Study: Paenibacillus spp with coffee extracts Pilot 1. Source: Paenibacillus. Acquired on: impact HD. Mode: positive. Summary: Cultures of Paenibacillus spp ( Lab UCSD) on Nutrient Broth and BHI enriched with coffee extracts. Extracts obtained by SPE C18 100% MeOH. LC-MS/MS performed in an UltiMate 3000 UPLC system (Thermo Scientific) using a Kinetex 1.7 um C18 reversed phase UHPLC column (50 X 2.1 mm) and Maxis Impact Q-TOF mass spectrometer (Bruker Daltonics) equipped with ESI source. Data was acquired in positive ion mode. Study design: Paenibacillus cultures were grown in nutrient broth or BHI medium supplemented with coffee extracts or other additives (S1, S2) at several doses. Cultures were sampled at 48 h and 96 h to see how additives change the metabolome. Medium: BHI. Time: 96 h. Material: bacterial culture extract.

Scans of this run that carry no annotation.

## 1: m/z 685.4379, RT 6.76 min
# VERY STRONG (> 50 %)
685.437
# MEDIUM (5–20 %)
519.257
# WEAK (≤ 5 %)
104.955 / 184.863 / 185.864 / 214.944 / 228.963 / 520.261 / 523.465 / 683.426

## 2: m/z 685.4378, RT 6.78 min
# VERY STRONG (> 50 %)
685.438
# MEDIUM (5–20 %)
519.260
# WEAK (≤ 5 %)
184.863 / 186.969 / 242.831 / 346.774 / 520.260

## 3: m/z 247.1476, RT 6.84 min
# VERY STRONG (> 50 %)
124.053
# MEDIUM (5–20 %)
80.905 / 107.025 / 148.056 / 165.085
# WEAK (≤ 5 %)
83.018 / 149.059 / 184.864 / 185.863

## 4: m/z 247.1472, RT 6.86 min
# VERY STRONG (> 50 %)
124.053
# STRONG (20–50 %)
148.057
# MEDIUM (5–20 %)
107.025 / 165.086
# WEAK (≤ 5 %)
65.988 / 80.905 / 108.027 / 120.046 / 125.052 / 184.858

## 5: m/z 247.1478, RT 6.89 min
# VERY STRONG (> 50 %)
124.053
# STRONG (20–50 %)
148.056
# MEDIUM (5–20 %)
107.023 / 125.056 / 165.086 / 184.863
# WEAK (≤ 5 %)
65.990 / 80.904 / 83.017 / 166.979

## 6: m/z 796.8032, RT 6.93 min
# VERY STRONG (> 50 %)
796.802
# MEDIUM (5–20 %)
184.864 / 228.963 / 284.802 / 346.770 / 467.804 / 512.674 / 519.264 / 535.195 / 554.873

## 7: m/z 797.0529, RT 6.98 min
# VERY STRONG (> 50 %)
797.053
# MEDIUM (5–20 %)
184.861 / 228.962 / 230.916 / 466.882 / 496.324 / 525.362 / 525.851 / 670.956 / 757.514

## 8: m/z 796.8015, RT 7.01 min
# VERY STRONG (> 50 %)
796.802
# MEDIUM (5–20 %)
184.862 / 228.959 / 268.979 / 435.273 / 438.279 / 446.704 / 496.316 / 519.254 / 641.445

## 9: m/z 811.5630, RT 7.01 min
# VERY STRONG (> 50 %)
796.804 / 811.555
# STRONG (20–50 %)
184.861 / 346.776 / 796.546 / 797.054 / 797.304 / 808.058
# MEDIUM (5–20 %)
435.278 / 797.556

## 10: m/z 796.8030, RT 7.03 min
# VERY STRONG (> 50 %)
796.803
# MEDIUM (5–20 %)
184.863 / 228.963 / 446.716 / 473.972 / 493.325 / 493.657 / 587.549 / 641.934 / 670.948

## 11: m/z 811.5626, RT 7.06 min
# VERY STRONG (> 50 %)
811.563
# STRONG (20–50 %)
796.555 / 796.803 / 797.048
# MEDIUM (5–20 %)
228.958 / 284.799 / 474.302 / 587.542 / 797.301 / 808.067

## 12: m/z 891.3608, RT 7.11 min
# VERY STRONG (> 50 %)
891.362
# WEAK (≤ 5 %)
196.969 / 228.967 / 254.965 / 268.980 / 284.799 / 348.883 / 415.140 / 796.808 / 811.306

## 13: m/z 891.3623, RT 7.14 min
# VERY STRONG (> 50 %)
891.363
# WEAK (≤ 5 %)
319.912 / 350.902 / 415.134 / 416.143 / 499.205

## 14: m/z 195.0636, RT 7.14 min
# VERY STRONG (> 50 %)
138.034
# STRONG (20–50 %)
110.035
# MEDIUM (5–20 %)
69.001 / 83.019 / 123.010 / 139.036 / 195.066

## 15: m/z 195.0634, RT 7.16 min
# VERY STRONG (> 50 %)
138.035
# STRONG (20–50 %)
110.034 / 123.009 / 195.063
# MEDIUM (5–20 %)
70.021 / 83.019 / 109.002 / 139.042

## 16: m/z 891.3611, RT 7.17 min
# VERY STRONG (> 50 %)
891.361
# MEDIUM (5–20 %)
415.134
# WEAK (≤ 5 %)
186.969 / 228.963 / 499.196 / 519.256 / 796.801 / 873.608

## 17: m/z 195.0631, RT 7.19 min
# VERY STRONG (> 50 %)
138.034
# STRONG (20–50 %)
195.063
# MEDIUM (5–20 %)
83.018 / 110.035 / 123.009
# WEAK (≤ 5 %)
109.004

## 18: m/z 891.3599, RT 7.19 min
# VERY STRONG (> 50 %)
891.361
# MEDIUM (5–20 %)
186.973 / 228.960 / 266.875 / 284.801 / 415.135
# WEAK (≤ 5 %)
184.861 / 209.921 / 811.570 / 811.821

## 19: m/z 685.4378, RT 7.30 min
# VERY STRONG (> 50 %)
685.438
# WEAK (≤ 5 %)
104.956 / 184.863 / 186.970 / 228.961 / 268.979 / 346.778 / 519.256 / 520.266 / 683.439

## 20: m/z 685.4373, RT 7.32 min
# VERY STRONG (> 50 %)
685.438
# WEAK (≤ 5 %)
104.955 / 176.039 / 184.862 / 186.969 / 266.874 / 366.805 / 519.258 / 520.261

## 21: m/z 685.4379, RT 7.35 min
# VERY STRONG (> 50 %)
685.438
# WEAK (≤ 5 %)
172.952 / 176.040 / 184.864 / 186.971 / 266.871 / 519.259 / 520.265

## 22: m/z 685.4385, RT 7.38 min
# VERY STRONG (> 50 %)
685.438
# WEAK (≤ 5 %)
104.956 / 176.042 / 184.866 / 186.970 / 519.257 / 520.267

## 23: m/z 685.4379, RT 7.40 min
# VERY STRONG (> 50 %)
685.437
# MEDIUM (5–20 %)
519.259
# WEAK (≤ 5 %)
104.956 / 176.039 / 184.861 / 186.969 / 228.964 / 520.261 / 683.433

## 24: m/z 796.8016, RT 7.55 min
# VERY STRONG (> 50 %)
796.801
# WEAK (≤ 5 %)
104.954 / 172.954 / 184.865 / 447.291 / 496.831 / 554.374 / 612.417 / 641.435 / 699.477

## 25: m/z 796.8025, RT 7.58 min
# VERY STRONG (> 50 %)
796.800
# MEDIUM (5–20 %)
228.962 / 435.280 / 467.300 / 473.977 / 493.330 / 612.413 / 641.938
# WEAK (≤ 5 %)
554.870 / 583.393

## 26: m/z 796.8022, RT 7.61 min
# VERY STRONG (> 50 %)
796.801
# MEDIUM (5–20 %)
473.971 / 525.354
# WEAK (≤ 5 %)
186.970 / 228.961 / 268.978 / 493.657 / 532.019 / 641.440 / 641.934

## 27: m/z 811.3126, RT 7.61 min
# VERY STRONG (> 50 %)
811.310
# STRONG (20–50 %)
796.797 / 797.052
# MEDIUM (5–20 %)
186.970 / 228.963 / 796.555 / 797.296 / 797.553 / 808.061 / 808.307

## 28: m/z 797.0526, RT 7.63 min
# VERY STRONG (> 50 %)
797.049
# MEDIUM (5–20 %)
268.983 / 438.278 / 647.361
# WEAK (≤ 5 %)
435.277 / 474.312 / 496.324 / 641.928 / 648.371 / 793.152

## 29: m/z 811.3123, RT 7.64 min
# VERY STRONG (> 50 %)
811.310
# STRONG (20–50 %)
796.803 / 797.051
# MEDIUM (5–20 %)
268.981 / 415.932 / 796.549 / 797.299 / 797.559 / 808.060 / 808.312

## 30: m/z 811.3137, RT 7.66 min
# VERY STRONG (> 50 %)
811.312
# STRONG (20–50 %)
796.803 / 797.045 / 797.301
# MEDIUM (5–20 %)
186.970 / 409.257 / 647.366 / 796.560 / 797.558 / 808.062

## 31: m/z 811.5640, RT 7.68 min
# VERY STRONG (> 50 %)
811.567
# STRONG (20–50 %)
796.799 / 797.055 / 797.309
# MEDIUM (5–20 %)
590.736 / 647.362 / 648.364 / 796.551 / 797.555 / 808.067

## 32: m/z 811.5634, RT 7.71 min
# VERY STRONG (> 50 %)
811.561
# STRONG (20–50 %)
647.365 / 796.801 / 797.048
# MEDIUM (5–20 %)
186.969 / 648.361 / 796.541 / 797.301 / 797.549 / 808.562

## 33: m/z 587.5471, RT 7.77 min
# VERY STRONG (> 50 %)
587.546
# MEDIUM (5–20 %)
104.955 / 519.260 / 520.260
# WEAK (≤ 5 %)
172.952 / 176.042 / 184.864 / 186.971 / 196.972 / 585.538

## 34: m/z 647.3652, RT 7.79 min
# VERY STRONG (> 50 %)
647.365
# STRONG (20–50 %)
608.418
# MEDIUM (5–20 %)
104.955 / 186.969 / 268.979 / 609.422
# WEAK (≤ 5 %)
184.865 / 228.961 / 585.531 / 645.560

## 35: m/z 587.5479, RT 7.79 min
# VERY STRONG (> 50 %)
587.547
# MEDIUM (5–20 %)
186.970 / 519.258 / 520.258
# WEAK (≤ 5 %)
104.955 / 172.952 / 176.039 / 176.988 / 184.865 / 585.534

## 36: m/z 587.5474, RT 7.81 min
# VERY STRONG (> 50 %)
587.548
# MEDIUM (5–20 %)
104.956 / 519.258
# WEAK (≤ 5 %)
172.955 / 176.039 / 184.863 / 186.970 / 268.980 / 520.261 / 585.456

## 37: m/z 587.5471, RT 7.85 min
# VERY STRONG (> 50 %)
587.547
# MEDIUM (5–20 %)
519.258 / 520.261
# WEAK (≤ 5 %)
104.955 / 172.951 / 176.043 / 184.866 / 186.969 / 585.444 / 585.537

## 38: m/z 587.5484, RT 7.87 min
# VERY STRONG (> 50 %)
587.547
# MEDIUM (5–20 %)
104.955 / 519.257 / 520.262 / 585.451
# WEAK (≤ 5 %)
172.954 / 176.039 / 184.864 / 186.971 / 254.964

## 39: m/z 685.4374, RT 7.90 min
# VERY STRONG (> 50 %)
685.437
# WEAK (≤ 5 %)
104.957 / 172.952 / 186.969 / 519.257 / 520.261

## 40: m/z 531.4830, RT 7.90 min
# VERY STRONG (> 50 %)
531.483
# MEDIUM (5–20 %)
104.956 / 184.865 / 186.969
# WEAK (≤ 5 %)
156.958 / 166.981 / 172.954 / 228.959 / 266.870 / 268.979

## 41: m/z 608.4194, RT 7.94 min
# VERY STRONG (> 50 %)
608.421
# MEDIUM (5–20 %)
104.955 / 166.979 / 172.953 / 184.863 / 186.974 / 228.960 / 268.981 / 585.536 / 605.553

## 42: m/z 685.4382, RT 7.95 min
# VERY STRONG (> 50 %)
685.438
# WEAK (≤ 5 %)
104.955 / 186.971 / 254.961 / 519.260 / 520.258 / 647.368

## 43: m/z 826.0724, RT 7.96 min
# VERY STRONG (> 50 %)
826.075
# STRONG (20–50 %)
811.311 / 811.568 / 811.817 / 822.318 / 822.567 / 822.819
# MEDIUM (5–20 %)
811.066 / 812.068 / 823.068

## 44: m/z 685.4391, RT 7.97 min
# VERY STRONG (> 50 %)
685.439
# WEAK (≤ 5 %)
104.956 / 186.969 / 519.260 / 520.260

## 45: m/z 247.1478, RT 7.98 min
# VERY STRONG (> 50 %)
124.053
# STRONG (20–50 %)
148.057
# MEDIUM (5–20 %)
107.023 / 165.085
# WEAK (≤ 5 %)
83.021 / 125.058 / 166.982 / 189.088

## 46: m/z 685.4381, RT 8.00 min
# VERY STRONG (> 50 %)
685.438
# WEAK (≤ 5 %)
186.970 / 519.259 / 520.264

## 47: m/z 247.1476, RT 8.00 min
# VERY STRONG (> 50 %)
124.053
# STRONG (20–50 %)
148.057
# MEDIUM (5–20 %)
83.020 / 107.024 / 125.056 / 165.088 / 166.980 / 184.864
# WEAK (≤ 5 %)
80.905 / 149.054

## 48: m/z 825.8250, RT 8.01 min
# VERY STRONG (> 50 %)
811.564 / 822.318 / 822.571 / 822.821 / 825.824
# STRONG (20–50 %)
811.065 / 811.314 / 811.817 / 822.072 / 823.078

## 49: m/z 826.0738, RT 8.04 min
# VERY STRONG (> 50 %)
811.309 / 811.816 / 822.318 / 822.569 / 826.072
# STRONG (20–50 %)
811.057 / 811.560 / 822.818 / 823.065
# MEDIUM (5–20 %)
812.066

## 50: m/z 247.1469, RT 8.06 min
# VERY STRONG (> 50 %)
124.053
# STRONG (20–50 %)
148.057
# MEDIUM (5–20 %)
83.020 / 107.024 / 125.056 / 165.082 / 166.980

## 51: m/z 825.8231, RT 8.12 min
# VERY STRONG (> 50 %)
811.313 / 811.564 / 822.570 / 825.824
# STRONG (20–50 %)
811.062 / 811.815 / 822.063 / 822.325 / 822.823
# MEDIUM (5–20 %)
823.335

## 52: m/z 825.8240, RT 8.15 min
# VERY STRONG (> 50 %)
811.311 / 811.563 / 822.317 / 822.570 / 825.825
# STRONG (20–50 %)
811.060 / 811.814 / 822.069 / 822.820 / 823.076

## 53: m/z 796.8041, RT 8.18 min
# VERY STRONG (> 50 %)
796.804
# MEDIUM (5–20 %)
186.969 / 532.355
# WEAK (≤ 5 %)
228.963 / 467.306 / 487.318 / 496.326 / 525.847 / 583.890 / 794.552

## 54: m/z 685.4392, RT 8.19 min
# VERY STRONG (> 50 %)
685.439

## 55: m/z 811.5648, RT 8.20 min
# VERY STRONG (> 50 %)
811.563
# MEDIUM (5–20 %)
796.551 / 796.802 / 797.052 / 797.304 / 797.552
# WEAK (≤ 5 %)
409.257 / 493.659 / 512.670 / 670.456

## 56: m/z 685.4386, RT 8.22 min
# VERY STRONG (> 50 %)
685.438

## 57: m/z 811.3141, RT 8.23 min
# VERY STRONG (> 50 %)
811.314
# MEDIUM (5–20 %)
554.370 / 796.554 / 796.805 / 797.048 / 797.307
# WEAK (≤ 5 %)
496.324 / 641.930 / 670.459 / 685.436

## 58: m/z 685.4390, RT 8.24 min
# VERY STRONG (> 50 %)
685.439

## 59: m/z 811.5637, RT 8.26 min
# VERY STRONG (> 50 %)
811.563
# MEDIUM (5–20 %)
685.440 / 796.552 / 796.798 / 797.056 / 797.305 / 797.553
# WEAK (≤ 5 %)
583.388 / 612.409 / 670.455

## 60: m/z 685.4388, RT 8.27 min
# VERY STRONG (> 50 %)
685.438

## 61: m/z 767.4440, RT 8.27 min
# VERY STRONG (> 50 %)
685.438
# STRONG (20–50 %)
686.442
# MEDIUM (5–20 %)
102.090 / 687.442
# WEAK (≤ 5 %)
104.955 / 688.447 / 703.446

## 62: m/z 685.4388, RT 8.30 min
# VERY STRONG (> 50 %)
685.439

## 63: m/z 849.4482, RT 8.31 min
# VERY STRONG (> 50 %)
685.438 / 686.442
# MEDIUM (5–20 %)
687.444
# WEAK (≤ 5 %)
104.956 / 186.969 / 703.447 / 811.062 / 811.313 / 811.560 / 811.814

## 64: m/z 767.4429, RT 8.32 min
# VERY STRONG (> 50 %)
685.438 / 686.441
# MEDIUM (5–20 %)
102.090 / 687.444
# WEAK (≤ 5 %)
101.033 / 104.954 / 688.450 / 703.447 / 726.462

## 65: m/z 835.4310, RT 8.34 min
# VERY STRONG (> 50 %)
685.438 / 686.441
# MEDIUM (5–20 %)
687.446
# WEAK (≤ 5 %)
173.050 / 175.008 / 176.039 / 688.441 / 703.450 / 796.806 / 797.054

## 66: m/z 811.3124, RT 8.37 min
# VERY STRONG (> 50 %)
811.312
# MEDIUM (5–20 %)
409.255 / 532.020 / 685.438 / 686.441 / 796.543 / 796.805 / 797.051 / 797.308
# WEAK (≤ 5 %)
525.344

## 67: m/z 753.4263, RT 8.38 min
# VERY STRONG (> 50 %)
685.437 / 686.440
# MEDIUM (5–20 %)
88.072 / 687.443
# WEAK (≤ 5 %)
688.447 / 703.453 / 704.453

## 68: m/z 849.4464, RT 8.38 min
# VERY STRONG (> 50 %)
685.437 / 686.441
# MEDIUM (5–20 %)
687.444
# WEAK (≤ 5 %)
104.954 / 186.970 / 688.446 / 811.311 / 811.565

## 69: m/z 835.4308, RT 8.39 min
# VERY STRONG (> 50 %)
685.436 / 686.440
# MEDIUM (5–20 %)
687.445
# WEAK (≤ 5 %)
173.049 / 175.007 / 688.446 / 703.447 / 796.797 / 811.311 / 811.560

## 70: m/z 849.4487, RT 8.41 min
# VERY STRONG (> 50 %)
685.438 / 686.441
# MEDIUM (5–20 %)
687.444
# WEAK (≤ 5 %)
104.956 / 186.970 / 688.448 / 703.448 / 704.447 / 811.321 / 811.566

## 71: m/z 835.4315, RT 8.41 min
# VERY STRONG (> 50 %)
685.439 / 686.442
# MEDIUM (5–20 %)
687.446
# WEAK (≤ 5 %)
173.052 / 175.007 / 176.041 / 688.446 / 703.446 / 796.800 / 811.814

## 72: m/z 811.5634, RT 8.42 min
# VERY STRONG (> 50 %)
811.563
# MEDIUM (5–20 %)
473.979 / 493.321 / 685.433 / 796.807 / 797.055
# WEAK (≤ 5 %)
438.285 / 467.307 / 512.673 / 686.443

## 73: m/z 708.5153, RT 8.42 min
# VERY STRONG (> 50 %)
495.262 / 551.328 / 607.390 / 663.454
# STRONG (20–50 %)
439.196 / 496.268 / 552.332 / 608.396 / 664.459
# MEDIUM (5–20 %)
497.273

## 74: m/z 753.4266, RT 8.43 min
# VERY STRONG (> 50 %)
685.437
# STRONG (20–50 %)
686.441
# MEDIUM (5–20 %)
88.072 / 687.446
# WEAK (≤ 5 %)
688.441 / 703.447

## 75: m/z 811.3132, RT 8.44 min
# VERY STRONG (> 50 %)
811.315
# MEDIUM (5–20 %)
409.255 / 473.976 / 685.440 / 686.446 / 796.547 / 796.801 / 797.052 / 797.300
# WEAK (≤ 5 %)
415.929

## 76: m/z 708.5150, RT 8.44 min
# VERY STRONG (> 50 %)
495.261 / 551.326 / 607.391
# STRONG (20–50 %)
439.196 / 496.268 / 552.328 / 608.393 / 663.456 / 664.460
# MEDIUM (5–20 %)
497.267

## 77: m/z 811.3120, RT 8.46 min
# VERY STRONG (> 50 %)
811.312
# MEDIUM (5–20 %)
493.327 / 685.429 / 796.559 / 796.798 / 797.052 / 797.552
# WEAK (≤ 5 %)
612.420 / 699.979 / 797.307

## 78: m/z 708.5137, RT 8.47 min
# VERY STRONG (> 50 %)
495.263 / 551.327 / 607.390
# STRONG (20–50 %)
496.263 / 552.332 / 608.394 / 663.453 / 664.452
# MEDIUM (5–20 %)
439.198 / 665.455

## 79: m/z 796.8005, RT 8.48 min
# VERY STRONG (> 50 %)
796.800
# MEDIUM (5–20 %)
186.970 / 473.975 / 496.327 / 512.670 / 607.395 / 663.457
# WEAK (≤ 5 %)
551.373 / 641.937 / 728.498

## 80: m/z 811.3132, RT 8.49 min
# VERY STRONG (> 50 %)
811.313
# MEDIUM (5–20 %)
496.330 / 796.552 / 796.807 / 797.049 / 797.297
# WEAK (≤ 5 %)
612.421 / 641.435 / 797.553 / 807.816

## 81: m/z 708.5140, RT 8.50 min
# VERY STRONG (> 50 %)
495.264 / 551.326 / 607.389 / 663.456
# STRONG (20–50 %)
439.195 / 496.266 / 552.334 / 608.395 / 664.456
# MEDIUM (5–20 %)
609.400

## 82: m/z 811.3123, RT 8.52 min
# VERY STRONG (> 50 %)
811.312
# MEDIUM (5–20 %)
473.976 / 796.548 / 796.809 / 797.049 / 797.307
# WEAK (≤ 5 %)
454.961 / 583.392 / 641.435 / 670.457

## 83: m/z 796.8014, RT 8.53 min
# VERY STRONG (> 50 %)
796.801
# MEDIUM (5–20 %)
172.950 / 186.970 / 268.979 / 409.257 / 467.307 / 532.350 / 663.447 / 793.353 / 793.556

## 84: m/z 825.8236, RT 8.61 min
# VERY STRONG (> 50 %)
811.564 / 822.320 / 822.569 / 822.815 / 825.825
# STRONG (20–50 %)
811.061 / 811.311 / 812.066 / 822.067 / 823.070

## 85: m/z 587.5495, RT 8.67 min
# VERY STRONG (> 50 %)
587.547
# MEDIUM (5–20 %)
519.256 / 585.531
# WEAK (≤ 5 %)
104.955 / 176.038 / 184.868 / 186.971 / 361.930 / 520.261 / 585.445

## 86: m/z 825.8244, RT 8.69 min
# VERY STRONG (> 50 %)
811.314 / 822.320 / 822.572 / 825.822
# STRONG (20–50 %)
811.064 / 811.563 / 811.817 / 822.072 / 822.820 / 823.073

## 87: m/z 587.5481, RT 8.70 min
# VERY STRONG (> 50 %)
587.548
# STRONG (20–50 %)
519.261
# MEDIUM (5–20 %)
520.263 / 585.529
# WEAK (≤ 5 %)
104.955 / 172.952 / 176.041 / 186.969 / 318.904 / 547.908

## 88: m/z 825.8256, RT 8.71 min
# VERY STRONG (> 50 %)
822.319 / 822.572 / 825.826
# STRONG (20–50 %)
811.320 / 811.567 / 811.816 / 822.069 / 822.818 / 823.074
# MEDIUM (5–20 %)
811.064

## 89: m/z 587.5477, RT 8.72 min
# VERY STRONG (> 50 %)
587.548
# MEDIUM (5–20 %)
519.256 / 520.256 / 585.532
# WEAK (≤ 5 %)
104.956 / 172.955 / 176.040 / 186.972 / 585.289

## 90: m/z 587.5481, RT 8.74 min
# VERY STRONG (> 50 %)
587.548
# STRONG (20–50 %)
585.528
# MEDIUM (5–20 %)
176.038 / 186.969 / 519.258
# WEAK (≤ 5 %)
104.956 / 175.006 / 196.967 / 520.260

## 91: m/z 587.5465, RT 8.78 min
# VERY STRONG (> 50 %)
587.548
# STRONG (20–50 %)
585.531
# MEDIUM (5–20 %)
519.255
# WEAK (≤ 5 %)
104.956 / 176.039 / 196.969 / 240.946 / 254.962 / 520.255

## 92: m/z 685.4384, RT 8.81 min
# VERY STRONG (> 50 %)
685.438

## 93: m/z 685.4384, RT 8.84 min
# VERY STRONG (> 50 %)
685.438

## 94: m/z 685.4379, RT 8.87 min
# VERY STRONG (> 50 %)
685.437
# WEAK (≤ 5 %)
519.257

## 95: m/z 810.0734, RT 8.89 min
# VERY STRONG (> 50 %)
473.972 / 532.353 / 612.418 / 641.434 / 796.553 / 796.798
# STRONG (20–50 %)
438.276 / 493.320 / 496.329 / 525.345

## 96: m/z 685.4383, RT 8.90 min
# VERY STRONG (> 50 %)
685.438

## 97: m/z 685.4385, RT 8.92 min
# VERY STRONG (> 50 %)
685.438
# WEAK (≤ 5 %)
519.259

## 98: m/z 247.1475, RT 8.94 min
# VERY STRONG (> 50 %)
124.053
# MEDIUM (5–20 %)
83.020 / 125.054 / 148.058 / 165.086
# WEAK (≤ 5 %)
107.022

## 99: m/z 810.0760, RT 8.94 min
# VERY STRONG (> 50 %)
435.281 / 438.280 / 699.469 / 796.556 / 796.804 / 797.304
# STRONG (20–50 %)
409.256 / 467.304 / 512.674 / 728.504

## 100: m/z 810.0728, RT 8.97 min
# VERY STRONG (> 50 %)
380.237 / 416.270 / 435.277 / 467.296 / 473.977 / 493.323 / 525.344 / 796.549 / 796.805 / 797.055

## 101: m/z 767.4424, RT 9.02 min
# VERY STRONG (> 50 %)
685.439
# STRONG (20–50 %)
686.442
# MEDIUM (5–20 %)
102.090 / 519.259 / 687.445
# WEAK (≤ 5 %)
176.041 / 186.972 / 254.961 / 268.987 / 615.587

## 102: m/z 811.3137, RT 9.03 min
# VERY STRONG (> 50 %)
811.313
# MEDIUM (5–20 %)
796.802 / 797.052
# WEAK (≤ 5 %)
415.929 / 473.975 / 493.322 / 532.016 / 796.544 / 797.302 / 809.446

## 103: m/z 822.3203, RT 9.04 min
# VERY STRONG (> 50 %)
685.437 / 822.328
# STRONG (20–50 %)
158.127 / 254.963 / 686.432 / 811.064 / 811.310 / 811.561
# MEDIUM (5–20 %)
186.972 / 583.391

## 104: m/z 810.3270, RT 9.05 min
# VERY STRONG (> 50 %)
454.960 / 493.325 / 670.459 / 796.805 / 797.050 / 797.306
# STRONG (20–50 %)
455.299 / 473.970 / 512.667 / 525.343

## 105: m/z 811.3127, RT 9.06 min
# VERY STRONG (> 50 %)
811.312
# MEDIUM (5–20 %)
796.798 / 797.055
# WEAK (≤ 5 %)
415.932 / 435.277 / 493.328 / 513.006 / 554.362 / 583.390 / 796.551

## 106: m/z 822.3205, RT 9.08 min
# VERY STRONG (> 50 %)
685.436 / 822.319
# STRONG (20–50 %)
158.124 / 686.442 / 811.313 / 811.569
# MEDIUM (5–20 %)
493.656 / 496.318 / 513.000 / 811.061

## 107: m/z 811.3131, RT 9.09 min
# VERY STRONG (> 50 %)
811.310
# MEDIUM (5–20 %)
796.798 / 797.049 / 797.302
# WEAK (≤ 5 %)
435.278 / 467.804 / 473.976 / 554.863 / 641.935 / 796.555

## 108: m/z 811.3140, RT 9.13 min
# VERY STRONG (> 50 %)
811.313
# MEDIUM (5–20 %)
796.799 / 797.052 / 797.303
# WEAK (≤ 5 %)
380.235 / 409.264 / 454.961 / 532.021 / 641.932 / 796.547

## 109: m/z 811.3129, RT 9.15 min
# VERY STRONG (> 50 %)
811.313
# MEDIUM (5–20 %)
796.808
# WEAK (≤ 5 %)
435.278 / 525.346 / 554.365 / 612.412 / 641.426 / 796.553 / 797.055 / 797.309

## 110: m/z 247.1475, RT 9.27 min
# VERY STRONG (> 50 %)
124.053
# STRONG (20–50 %)
148.057
# MEDIUM (5–20 %)
80.906 / 107.024 / 165.085
# WEAK (≤ 5 %)
82.903 / 83.019 / 104.955 / 125.054 / 149.059

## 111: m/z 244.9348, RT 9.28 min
# VERY STRONG (> 50 %)
124.053
# MEDIUM (5–20 %)
80.906 / 82.904 / 83.020 / 104.955 / 107.023 / 148.056 / 165.085
# WEAK (≤ 5 %)
184.864 / 189.087

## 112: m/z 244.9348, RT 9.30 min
# VERY STRONG (> 50 %)
124.053
# STRONG (20–50 %)
148.056
# MEDIUM (5–20 %)
80.906 / 107.024 / 165.086
# WEAK (≤ 5 %)
82.904 / 83.019 / 104.955 / 125.056 / 184.864

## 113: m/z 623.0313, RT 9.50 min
# VERY STRONG (> 50 %)
540.003 / 623.032
# STRONG (20–50 %)
393.961 / 475.989 / 477.985 / 558.015
# MEDIUM (5–20 %)
331.941 / 413.969 / 415.966 / 455.983

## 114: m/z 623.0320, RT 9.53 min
# VERY STRONG (> 50 %)
540.003 / 623.031
# STRONG (20–50 %)
393.963 / 475.988 / 477.984 / 558.015
# MEDIUM (5–20 %)
331.940 / 413.968 / 415.966 / 455.981

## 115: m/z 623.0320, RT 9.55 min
# VERY STRONG (> 50 %)
540.004 / 623.032
# STRONG (20–50 %)
393.962 / 475.989 / 477.985 / 558.014
# MEDIUM (5–20 %)
331.939 / 413.969 / 415.964 / 455.981

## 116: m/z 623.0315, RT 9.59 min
# VERY STRONG (> 50 %)
540.003 / 623.032
# STRONG (20–50 %)
393.962 / 455.982 / 475.990 / 477.984 / 558.014
# MEDIUM (5–20 %)
331.941 / 413.970 / 415.965

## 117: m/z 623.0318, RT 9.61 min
# VERY STRONG (> 50 %)
540.003 / 623.032
# STRONG (20–50 %)
393.962 / 455.982 / 475.988 / 477.984 / 558.013
# MEDIUM (5–20 %)
331.941 / 413.969 / 415.966

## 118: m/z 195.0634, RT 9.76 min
# VERY STRONG (> 50 %)
132.926 / 150.939
# STRONG (20–50 %)
70.914 / 72.894 / 138.034 / 142.923
# MEDIUM (5–20 %)
90.908 / 110.035 / 114.912 / 195.063
